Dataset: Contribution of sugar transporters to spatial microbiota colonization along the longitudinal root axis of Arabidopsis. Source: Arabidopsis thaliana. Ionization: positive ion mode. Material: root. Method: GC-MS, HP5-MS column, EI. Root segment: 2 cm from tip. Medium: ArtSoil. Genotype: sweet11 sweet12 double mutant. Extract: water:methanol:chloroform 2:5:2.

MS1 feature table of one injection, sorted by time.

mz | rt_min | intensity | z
111.0 | 16.03 | 1.3e3 | -
309.1 | 16.04 | 1.5e3 | -
437.2 | 16.04 | 2.2e3 | -
308.1 | 16.05 | 3.7e3 | -
146.1 | 16.05 | 2.4e3 | -
273.0 | 16.07 | 1.3e3 | -
322.1 | 16.07 | 4.3e3 | -
319.1 | 16.08 | 5.3e3 | -
91.0 | 16.08 | 1.9e3 | -
103.0 | 16.08 | 8.9e3 | -
119.0 | 16.08 | 1.5e3 | -
262.0 | 16.08 | 1.8e3 | -
351.0 | 16.09 | 1.4e3 | -
307.1 | 16.09 | 3.6e3 | -
306.1 | 16.09 | 1.7e3 | -
323.1 | 16.09 | 1.7e3 | -
249.0 | 16.09 | 2.0e3 | -
219.1 | 16.10 | 3.7e3 | -
277.1 | 16.10 | 1.6e3 | 1
144.9 | 16.10 | 1.5e3 | -
157.0 | 16.10 | 2.4e3 | -
320.1 | 16.10 | 2.2e3 | -
143.0 | 16.10 | 2.2e3 | -
221.0 | 16.10 | 2.0e3 | -
220.0 | 16.10 | 1.9e3 | -
245.0 | 16.10 | 1.7e3 | -
332.1 | 16.10 | 1.6e3 | -
321.1 | 16.10 | 1.5e3 | -
205.1 | 16.10 | 1.1e4 | 1
243.1 | 16.10 | 4.3e3 | -
305.1 | 16.10 | 3.2e3 | -
331.1 | 16.10 | 2.6e3 | -
229.1 | 16.10 | 2.1e3 | -
163.0 | 16.10 | 1.5e3 | -
244.0 | 16.10 | 1.3e3 | -
271.1 | 16.11 | 4.7e3 | 1
169.0 | 16.11 | 4.6e3 | 1
231.0 | 16.11 | 2.6e3 | -
191.0 | 16.11 | 6.2e3 | 1
203.0 | 16.11 | 1.7e3 | -
